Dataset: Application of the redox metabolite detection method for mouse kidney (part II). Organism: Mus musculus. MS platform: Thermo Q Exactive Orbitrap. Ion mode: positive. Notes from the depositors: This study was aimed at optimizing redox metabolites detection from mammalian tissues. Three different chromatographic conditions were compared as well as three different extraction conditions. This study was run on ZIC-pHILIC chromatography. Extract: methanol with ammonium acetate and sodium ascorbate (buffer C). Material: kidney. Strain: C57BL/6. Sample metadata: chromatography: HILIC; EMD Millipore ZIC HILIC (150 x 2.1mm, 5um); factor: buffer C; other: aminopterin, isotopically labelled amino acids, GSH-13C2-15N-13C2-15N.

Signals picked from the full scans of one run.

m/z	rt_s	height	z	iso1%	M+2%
84.911	1198	8.6e4	-	-	-
549.805	1198	7.5e4	-	-	-
684.797	1198	7.3e4	-	-	-
568.784	1200	3.0e5	-	-	-
502.812	1200	2.5e5	-	-	-
674.748	1200	1.5e5	-	-	-
608.802	1200	1.3e5	-	-	-
652.767	1200	1.2e5	-	-	-
630.785	1200	1.2e5	-	-	-
692.784	1200	1.1e5	-	-	-
608.776	1200	1.1e5	-	-	-
542.857	1200	1.0e5	-	-	-
714.767	1200	9.9e4	-	-	-
754.785	1200	7.2e4	-	-	-
396.848	1201	5.7e5	-	-	-
462.820	1201	4.5e5	-	-	-
440.839	1201	1.8e5	-	-	-
524.820	1201	1.2e5	-	-	-
546.803	1201	1.2e5	-	-	-
502.838	1201	1.2e5	-	-	-
670.803	1201	1.2e5	-	-	-
736.750	1201	9.2e4	-	-	-
480.857	1201	9.2e4	-	-	-
648.821	1201	7.4e4	-	-	-
356.856	1203	7.1e5	1	5	9
334.874	1203	3.9e5	-	-	-
418.856	1203	2.0e5	-	-	-
584.759	1203	1.8e5	-	-	-
586.821	1203	9.2e4	-	-	-
292.882	1203	8.8e4	-	-	-
224.912	1203	8.2e4	-	-	-
690.723	1203	8.0e4	-	-	-
478.794	1204	3.5e5	-	-	-
312.892	1204	1.9e5	-	-	-
518.786	1204	1.5e5	-	-	-
268.902	1204	1.5e5	-	-	-
600.733	1204	1.4e5	-	-	-
540.794	1204	1.1e5	-	-	-
646.759	1204	1.1e5	-	-	-
518.812	1204	1.0e5	-	-	-
396.874	1204	1.0e5	-	-	-
562.777	1204	9.8e4	-	-	-
624.776	1204	9.1e4	-	-	-
662.734	1204	8.9e4	-	-	-
668.742	1204	8.8e4	-	-	-
686.777	1204	8.7e4	-	-	-
496.831	1204	8.4e4	-	-	-
602.793	1204	8.4e4	-	-	-
708.758	1204	8.1e4	-	-	-
746.716	1204	7.7e4	-	-	-
372.830	1206	4.7e5	-	-	-
412.822	1206	3.8e5	-	-	-
350.848	1206	2.8e5	-	-	-
456.813	1206	1.4e5	-	-	-
308.856	1206	1.1e5	-	-	-
434.830	1206	1.1e5	-	-	-
558.831	1206	1.1e5	-	-	-
534.761	1206	9.9e4	-	-	-
374.827	1206	8.1e4	-	-	-
186.918	1206	7.8e4	-	-	-
702.751	1206	7.6e4	-	-	-
578.752	1206	7.1e4	-	-	-
306.858	1207	7.1e5	-	-	-
428.797	1207	3.0e5	-	-	-
494.768	1207	2.4e5	-	-	-
472.787	1207	1.1e5	-	-	-
616.706	1207	1.1e5	-	-	-
574.805	1207	1.0e5	-	-	-
594.725	1207	8.9e4	-	-	-
596.786	1207	8.6e4	-	-	-
412.848	1207	7.9e4	-	-	-
222.917	1207	7.4e4	-	-	-
534.786	1207	7.3e4	-	-	-
200.894	1209	1.0e6	-	-	-
78.956	1209	7.5e5	-	-	-
322.832	1209	6.2e5	-	-	-
388.804	1209	4.6e5	-	-	-
366.822	1209	2.7e5	-	-	-
444.770	1209	2.5e5	-	-	-
510.742	1209	2.1e5	-	-	-
202.892	1209	1.6e5	-	-	-
328.866	1209	1.4e5	-	-	-
488.761	1209	1.2e5	-	-	-
450.804	1209	1.2e5	-	-	-
428.822	1209	1.0e5	-	-	-
156.945	1209	9.0e4	-	-	-
512.805	1209	8.7e4	-	-	-
572.743	1209	8.5e4	-	-	-
632.681	1209	8.4e4	-	-	-
550.734	1209	8.1e4	-	-	-
284.876	1209	8.0e4	-	-	-
390.802	1209	7.4e4	-	-	-
368.819	1209	7.2e4	-	-	-
512.740	1209	7.1e4	-	-	-
404.778	1210	2.8e5	-	-	-
526.716	1210	2.1e5	-	-	-
344.840	1210	1.6e5	-	-	-
466.778	1210	1.6e5	-	-	-
590.779	1210	1.4e5	-	-	-
460.745	1210	1.3e5	-	-	-
324.830	1210	1.3e5	-	-	-
528.779	1210	9.2e4	-	-	-
406.775	1210	8.7e4	-	-	-
650.716	1210	8.3e4	-	-	-
550.760	1210	8.3e4	-	-	-
612.760	1210	7.8e4	-	-	-
446.768	1210	7.8e4	-	-	-
750.673	1210	7.7e4	-	-	-
626.672	1210	7.6e4	-	-	-
382.796	1212	3.5e5	-	-	-
444.796	1212	1.3e5	-	-	-
628.734	1212	1.2e5	-	-	-
340.804	1212	1.1e5	-	-	-
566.734	1212	1.1e5	-	-	-
504.735	1212	1.1e5	-	-	-
666.690	1212	7.9e4	-	-	-
338.806	1213	3.9e5	-	-	-
482.752	1213	1.3e5	-	-	-
384.794	1213	8.5e4	-	-	-
420.752	1215	2.2e5	-	-	-
606.753	1215	1.4e5	-	-	-
542.690	1215	1.1e5	-	-	-
646.707	1215	7.1e4	-	-	-
682.663	1216	8.5e4	1	29	64
544.753	1218	1.3e5	-	-	-
520.709	1218	1.1e5	-	-	-
558.664	1218	1.1e5	-	-	-
720.620	1218	9.1e4	-	-	-
582.709	1218	9.0e4	-	-	-
462.768	1218	8.8e4	-	-	-
644.709	1219	1.4e5	-	-	-
782.620	1219	9.2e4	-	-	-
522.771	1219	9.0e4	-	-	-
800.593	1221	9.7e4	-	-	-
661.683	1221	8.1e4	-	-	-
176.867	1221	7.9e4	-	-	-
579.703	1221	7.3e4	-	-	-
622.727	1222	2.5e5	-	-	-
560.727	1222	2.3e5	-	-	-
536.683	1222	1.6e5	-	-	-
760.639	1222	1.4e5	1	37	78
574.637	1222	1.4e5	-	-	-
624.725	1222	1.2e5	-	-	-
538.681	1222	8.1e4	-	-	-
798.595	1224	1.4e5	-	-	-
492.692	1224	8.9e4	-	-	-
700.637	1227	8.2e4	-	-	-
176.883	1227	7.1e4	-	-	-
660.682	1228	2.4e5	-	-	-
598.682	1228	1.7e5	1	33	-
662.681	1228	1.3e5	-	-	-
587.691	1228	8.4e4	-	-	-
719.646	1228	8.0e4	-	-	-
788.603	1228	7.4e4	1	66	48
836.550	1228	7.0e4	-	-	-
276.831	1230	9.3e5	-	-	-
316.785	1230	6.2e5	-	-	-
438.788	1230	2.4e5	-	-	-
372.752	1230	2.2e5	-	-	-
678.655	1230	2.1e5	1	32	-
614.656	1230	2.1e5	-	-	-
340.830	1230	1.4e5	-	-	-
590.611	1230	9.3e4	-	-	-
688.646	1230	9.3e4	1	47	-
318.783	1230	8.4e4	-	-	-
807.580	1230	8.1e4	1	45	-
508.666	1230	7.6e4	-	-	-
749.615	1230	7.2e4	-	-	-
232.841	1231	1.0e6	-	-	-
96.928	1231	5.6e5	-	-	-
414.744	1231	5.4e5	-	-	-
370.754	1231	5.1e5	-	-	-
476.744	1231	4.6e5	-	-	-
478.742	1231	2.0e5	-	-	-
578.699	1231	1.9e5	-	-	-
714.612	1231	1.4e5	1	55	-
698.638	1231	1.3e5	-	-	-
814.569	1231	1.2e5	1	43	89
577.700	1231	9.7e4	-	-	-
554.654	1231	9.0e4	-	-	-
736.595	1231	8.4e4	-	-	-
588.690	1231	8.0e4	1	59	-
278.829	1233	2.7e5	-	-	-
576.700	1236	3.0e5	-	-	-
538.745	1236	1.5e5	-	-	-
778.612	1236	1.1e5	-	-	-
677.656	1236	7.5e4	-	-	-
138.919	1237	4.1e5	-	-	-
338.832	1237	4.0e5	-	-	-
638.700	1237	3.9e5	-	-	-
514.700	1237	2.7e5	1	31	54
416.742	1237	2.5e5	-	-	-
640.699	1237	2.2e5	-	-	-
452.699	1237	1.9e5	-	-	-
180.871	1237	1.8e5	-	-	-
552.656	1237	1.5e5	-	-	-
454.697	1237	1.3e5	-	-	-
616.654	1237	1.1e5	-	-	-
716.611	1237	1.0e5	-	-	-
652.612	1237	1.0e5	-	-	-
680.657	1237	8.8e4	-	-	-
876.571	1237	8.1e4	-	-	-
376.788	1239	8.3e5	1	5	36
234.840	1239	3.1e5	-	-	-
440.786	1239	1.0e5	-	-	-
752.568	1239	8.8e4	-	-	-
654.610	1239	7.6e4	-	-	-
540.743	1239	7.4e4	-	-	-
615.656	1239	7.3e4	-	-	-
676.656	1240	3.2e5	-	-	-
776.613	1240	1.8e5	1	32	-
418.756	1240	1.1e5	-	-	-
898.552	1242	8.3e4	1	42	68
878.569	1242	7.4e4	-	-	-
637.669	1242	7.4e4	-	-	-
557.690	1242	7.1e4	-	-	-
669.669	1242	7.0e4	-	-	-
546.699	1246	7.2e4	-	-	-
